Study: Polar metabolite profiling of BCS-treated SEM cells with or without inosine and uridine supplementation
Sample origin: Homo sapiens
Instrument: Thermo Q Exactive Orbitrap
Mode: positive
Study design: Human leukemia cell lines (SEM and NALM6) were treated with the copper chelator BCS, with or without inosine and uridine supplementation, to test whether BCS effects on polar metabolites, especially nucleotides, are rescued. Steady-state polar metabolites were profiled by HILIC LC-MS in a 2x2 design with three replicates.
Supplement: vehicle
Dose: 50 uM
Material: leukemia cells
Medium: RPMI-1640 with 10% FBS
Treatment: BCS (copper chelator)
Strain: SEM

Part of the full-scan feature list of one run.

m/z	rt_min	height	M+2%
566.060	8.28	1.6e5	-
189.051	8.28	1.1e5	-
245.076	8.30	6.4e5	-
215.066	8.30	5.8e5	-
743.088	8.30	5.1e5	-
87.044	8.30	5.0e5	-
363.062	8.30	4.0e5	-
322.076	8.30	3.2e5	-
133.069	8.30	3.2e5	-
461.016	8.30	2.5e5	-
340.087	8.30	2.5e5	-
214.995	8.30	2.2e5	-
197.056	8.30	1.8e5	-
405.099	8.30	1.5e5	-
380.118	8.30	1.4e5	-
286.113	8.30	1.3e5	-
133.019	8.30	1.2e5	-
111.008	8.32	4.6e5	-
393.082	8.32	3.7e5	-
345.042	8.32	3.4e5	-
218.066	8.32	3.1e5	-
742.091	8.32	2.8e5	-
320.060	8.32	2.7e5	-
375.052	8.32	2.7e5	-
157.061	8.32	2.3e5	-
310.039	8.32	2.2e5	-
164.055	8.32	2.0e5	-
211.064	8.32	1.7e5	-
283.174	8.32	1.5e5	-
147.091	8.32	1.4e5	-
184.005	8.34	7.5e5	-
130.089	8.34	6.3e5	-
74.024	8.34	5.5e5	-
435.019	8.34	4.8e5	-
347.058	8.34	4.5e5	-
291.068	8.34	4.2e5	-
134.058	8.34	3.4e5	-
433.094	8.34	3.4e5	-
303.081	8.34	2.0e5	-
316.063	8.34	1.7e5	-
258.060	8.34	1.7e5	-
364.056	8.34	1.6e5	-
251.095	8.34	1.5e5	-
342.102	8.36	8.3e5	-
493.110	8.36	7.2e5	-
148.011	8.36	3.6e5	-
415.083	8.36	3.2e5	-
284.097	8.36	1.8e5	-
410.128	8.36	1.8e5	-
111.055	8.36	1.7e5	-
358.097	8.36	1.4e5	-
227.102	8.38	3.6e5	-
416.066	8.38	2.6e5	-
414.104	8.38	2.4e5	-
71.073	8.38	2.1e5	-
145.097	8.38	2.0e5	-
120.044	8.38	1.9e5	-
376.042	8.38	1.7e5	-
426.104	8.38	1.6e5	-
551.073	8.40	4.0e5	-
213.122	8.40	2.2e5	-
165.087	8.42	7.2e5	-
83.060	8.42	6.5e5	-
155.043	8.42	5.2e5	-
102.128	8.42	5.1e5	-
498.108	8.42	3.2e5	-
80.973	8.42	2.4e5	-
384.114	8.42	1.9e5	-
507.113	8.43	5.2e5	-
106.086	8.43	4.4e5	-
119.085	8.43	3.4e5	-
84.024	8.43	1.5e5	-
339.107	8.45	5.7e5	-
331.069	8.45	3.7e5	-
219.097	8.45	2.9e5	-
82.065	8.45	2.7e5	-
75.031	8.45	2.4e5	-
368.091	8.47	5.8e5	-
153.071	8.47	5.6e5	-
89.055	8.47	5.3e5	-
172.060	8.47	4.2e5	-
146.165	8.47	2.9e5	-
167.082	8.47	2.1e5	-
148.050	8.49	8.2e5	-
184.089	8.49	8.2e5	-
375.040	8.49	6.5e5	-
509.113	8.49	4.0e5	-
130.039	8.49	3.2e5	-
166.063	8.49	3.1e5	-
355.068	8.49	2.6e5	-
80.049	8.49	2.4e5	-
79.043	8.49	2.0e5	-
184.059	8.51	8.2e5	-
86.096	8.51	5.8e5	-
107.065	8.51	5.7e5	-
186.052	8.51	5.3e5	-
392.062	8.51	3.5e5	-
103.062	8.51	1.8e5	-
151.068	8.53	3.2e5	-
281.061	8.53	3.2e5	-
238.045	8.53	2.9e5	-
222.029	8.53	2.9e5	-
130.123	8.55	1.9e5	-
332.078	8.55	1.8e5	-
558.167	8.55	1.7e5	-
363.187	8.55	1.2e5	-
220.081	8.57	5.4e5	-
136.039	8.57	2.8e5	-
427.099	8.59	7.7e5	-
130.090	8.59	6.2e5	-
710.115	8.59	3.7e5	-
690.133	8.59	2.3e5	-
218.066	8.59	1.8e5	-
530.054	8.61	3.6e5	-
229.199	8.61	3.5e5	-
409.089	8.61	2.8e5	-
138.055	8.61	1.7e5	-
88.039	8.63	7.1e5	-
176.055	8.63	3.0e5	-
488.358	8.63	2.3e5	-
297.134	8.63	1.4e5	-
692.140	8.63	1.4e5	-
466.099	8.63	1.0e5	-
376.026	8.65	2.7e5	-
244.165	8.65	2.2e5	-
950.709	8.65	2.0e5	-
158.045	8.65	1.8e5	-
286.113	8.65	1.8e5	-
364.123	8.65	1.4e5	-
166.026	8.65	1.4e5	-
314.146	8.65	1.3e5	-
368.081	8.66	3.0e5	-
247.092	8.66	3.0e5	-
345.105	8.66	2.9e5	-
680.478	8.66	1.9e5	-
272.999	8.66	1.9e5	-
420.318	8.66	1.7e5	-
164.092	8.66	1.5e5	-
256.175	8.66	1.4e5	-
531.059	8.66	1.1e5	-
221.003	8.66	1.1e5	-
144.065	8.68	6.2e5	-
691.137	8.68	4.5e5	-
163.079	8.68	2.4e5	-
130.090	8.68	2.3e5	-
504.770	8.68	2.1e5	-
430.038	8.68	1.8e5	-
505.379	8.68	1.7e5	-
126.266	8.68	1.6e5	-
110.027	8.68	1.5e5	-
570.456	8.68	1.2e5	-
96.044	8.68	1.1e5	-
181.990	8.68	8.9e4	-
180.087	8.70	7.4e5	-
178.159	8.70	2.3e5	-
504.762	8.70	2.0e5	-
378.069	8.70	1.7e5	-
758.567	8.70	1.7e5	-
312.114	8.70	1.4e5	-
70.065	8.70	9.9e4	-
183.102	8.70	9.8e4	-
505.108	8.72	5.3e5	-
663.453	8.72	2.5e5	-
505.366	8.72	2.0e5	-
245.077	8.72	2.0e5	-
716.155	8.72	1.9e5	-
164.143	8.72	1.6e5	-
113.071	8.72	1.3e5	-
407.081	8.72	1.1e5	-
305.086	8.72	1.1e5	-
309.078	8.74	6.1e5	-
477.081	8.74	4.6e5	-
543.026	8.74	2.5e5	-
298.096	8.74	2.4e5	-
732.552	8.74	2.2e5	-
251.185	8.74	2.1e5	-
170.117	8.74	1.8e5	-
172.141	8.74	1.6e5	-
198.185	8.74	1.6e5	-
123.100	8.74	1.6e5	-
177.033	8.74	1.5e5	-
262.092	8.76	1.9e5	-
129.066	8.76	1.5e5	-
125.071	8.76	1.3e5	-
774.598	8.76	1.3e5	-
92.046	8.78	3.3e5	-
345.034	8.78	3.2e5	-
147.092	8.78	1.9e5	-
278.063	8.78	1.9e5	-
446.068	8.78	1.8e5	-
438.095	8.78	1.8e5	-
482.405	8.78	1.7e5	-
261.071	8.78	1.6e5	-
190.049	8.78	1.4e5	-
123.092	8.78	1.1e5	-
420.072	8.78	1.1e5	-
409.076	8.80	3.3e5	-
746.604	8.80	2.2e5	-
448.048	8.80	2.1e5	-
620.435	8.80	2.0e5	-
114.055	8.80	1.5e5	-
155.010	8.80	1.4e5	-
336.140	8.82	3.0e5	-
357.038	8.82	2.3e5	-
796.619	8.82	1.3e5	-
166.086	8.82	1.0e5	-
584.145	8.84	6.2e5	-
454.119	8.84	5.8e5	-
315.079	8.84	3.6e5	-
320.073	8.84	3.1e5	-
310.112	8.84	2.7e5	-
532.385	8.84	2.6e5	-
403.305	8.84	2.2e5	-
196.060	8.84	1.8e5	-
436.108	8.84	1.8e5	-
386.093	8.84	9.5e4	-
394.078	8.86	5.1e5	-
165.087	8.86	5.1e5	-
329.061	8.86	4.1e5	-
247.092	8.86	2.3e5	-
309.227	8.86	2.0e5	-
121.045	8.86	1.9e5	-
263.002	8.86	1.9e5	-
198.149	8.86	1.8e5	-
708.487	8.86	1.7e5	-
199.144	8.86	1.6e5	-
91.054	8.86	1.4e5	-
306.058	8.86	1.3e5	-
542.136	8.86	1.2e5	-
382.097	8.86	1.2e5	-
344.227	8.86	1.2e5	-
382.042	8.86	1.1e5	-
298.039	8.88	3.4e5	-
475.048	8.88	3.0e5	-
664.460	8.88	2.4e5	-
442.037	8.88	1.9e5	-
356.086	8.88	1.2e5	-
188.128	8.88	7.7e4	-
489.115	8.89	3.9e5	-
185.092	8.89	1.9e5	-
209.154	8.89	1.5e5	-
393.082	8.89	1.1e5	-
358.367	8.89	1.1e5	-
419.112	8.89	1.1e5	-
463.088	8.91	4.6e5	-
279.070	8.91	4.5e5	-
321.045	8.91	2.1e5	-
263.054	8.91	1.9e5	-
329.047	8.91	1.9e5	-
412.389	8.91	1.6e5	-
172.072	8.91	1.6e5	-
197.044	8.91	1.6e5	-
813.682	8.91	1.3e5	-
219.057	8.91	1.2e5	-
202.071	8.91	1.1e5	-
251.046	8.91	1.1e5	-
184.008	8.93	7.3e5	-
261.060	8.93	5.2e5	-
184.142	8.93	3.9e5	-
214.180	8.93	2.1e5	-
746.567	8.93	1.7e5	-
74.024	8.93	1.7e5	-
246.116	8.93	1.7e5	-
410.373	8.93	1.3e5	-
814.629	8.93	1.3e5	-
275.135	8.95	2.3e5	-
325.042	8.95	1.7e5	-
321.079	8.95	1.4e5	-
462.092	8.95	1.2e5	-
396.094	8.95	9.1e4	-
156.077	8.95	8.9e4	-
301.052	8.97	8.1e5	-
205.082	8.97	4.7e5	-
462.361	8.97	2.6e5	-
114.091	8.97	2.5e5	-
302.086	8.97	2.2e5	-
331.065	8.97	2.1e5	-
238.092	8.97	1.7e5	-
207.061	8.97	1.7e5	-
353.047	8.97	1.2e5	-
414.104	8.97	1.0e5	-
273.119	8.97	8.1e4	-
212.043	8.99	2.9e5	-
150.027	8.99	1.8e5	-
602.156	8.99	1.6e5	-
213.159	8.99	1.1e5	-
335.058	9.01	5.6e5	-
350.088	9.01	2.1e5	-
134.117	9.01	1.6e5	-
263.049	9.01	1.6e5	-
125.090	9.01	1.4e5	-
164.067	9.01	1.0e5	-
491.032	9.01	9.7e4	-
763.599	9.01	9.1e4	-
184.004	9.03	3.7e5	-
172.060	9.03	1.3e5	-
97.028	9.03	1.3e5	-
213.123	9.03	1.1e5	-
514.121	9.03	8.6e4	-
131.118	9.05	4.8e5	-
625.114	9.05	2.4e5	-
394.352	9.05	1.9e5	-
442.118	9.05	1.8e5	-
422.035	9.05	1.6e5	-
295.211	9.05	1.3e5	-
314.146	9.05	9.9e4	-
518.257	9.05	9.8e4	-
130.090	9.05	9.2e4	-
128.143	9.05	8.9e4	-
752.512	9.05	8.7e4	-
461.358	9.07	7.7e5	-
260.053	9.07	2.8e5	-
308.097	9.07	2.3e5	-
811.602	9.07	1.7e5	-
156.102	9.07	9.2e4	-
320.108	9.09	6.2e5	-
630.069	9.09	5.1e5	-
166.063	9.09	2.7e5	-
150.128	9.09	2.4e5	-
405.009	9.09	2.1e5	-
166.128	9.09	1.2e5	-
733.555	9.09	1.2e5	-
320.060	9.11	7.7e5	-
98.984	9.11	6.5e5	-
444.379	9.11	4.2e5	-
324.058	9.11	2.4e5	-
652.051	9.11	1.4e5	-
774.634	9.11	1.1e5	-
615.153	9.13	3.9e5	-
457.303	9.13	3.1e5	-
327.007	9.13	2.4e5	-
762.593	9.13	2.4e5	-
812.613	9.13	1.8e5	-
211.169	9.13	1.5e5	-
193.159	9.13	1.3e5	-
128.107	9.13	9.6e4	-
490.176	9.14	3.2e5	-
360.149	9.14	3.1e5	-
325.112	9.14	2.7e5	-
460.203	9.14	2.4e5	-
508.187	9.14	2.2e5	-
125.076	9.14	2.2e5	-
417.044	9.14	2.2e5	-
380.167	9.14	2.1e5	-
381.079	9.14	1.9e5	-
323.060	9.14	1.8e5	-
340.027	9.14	1.8e5	-
72.044	9.14	1.7e5	-
167.068	9.14	1.6e5	-
297.134	9.14	1.5e5	-
297.067	9.14	1.5e5	-
400.254	9.14	1.5e5	-
422.337	9.14	1.4e5	-
270.148	9.14	1.4e5	-
506.257	9.14	1.2e5	-
71.939	9.14	1.1e5	-
428.384	9.14	1.0e5	-
81.045	9.14	9.6e4	-
155.107	9.14	9.6e4	-
138.055	9.16	7.0e5	-
255.064	9.16	2.9e5	-
412.088	9.16	2.4e5	-
126.055	9.16	1.6e5	-
392.118	9.16	1.5e5	-
127.039	9.16	1.2e5	-
438.095	9.16	1.1e5	-
148.013	9.16	1.1e5	-
267.083	9.16	1.1e5	-
130.011	9.16	9.3e4	-
343.123	9.18	3.5e5	-
166.064	9.18	3.2e5	-
227.183	9.18	2.8e5	-
166.065	9.18	2.2e5	-
194.085	9.18	1.8e5	-
163.060	9.18	1.7e5	-
323.108	9.18	1.4e5	-
722.508	9.18	1.4e5	-
334.089	9.18	1.3e5	-
166.081	9.18	1.2e5	-
239.066	9.20	6.8e5	-
576.410	9.20	2.2e5	-
292.113	9.20	1.5e5	-
347.097	9.20	1.4e5	-
189.051	9.20	1.4e5	-
97.028	9.20	1.3e5	-
310.310	9.20	9.8e4	-
156.029	9.22	8.1e5	-
319.076	9.22	7.1e5	-
263.076	9.22	5.4e5	-
450.018	9.22	3.6e5	-
757.086	9.22	3.2e5	-
255.008	9.22	2.3e5	-
734.567	9.22	1.8e5	-
219.057	9.22	1.7e5	-
144.029	9.22	1.5e5	-
255.047	9.22	1.5e5	-
256.030	9.22	1.5e5	-
184.047	9.22	1.4e5	-
159.029	9.22	1.4e5	-
290.268	9.22	1.4e5	-
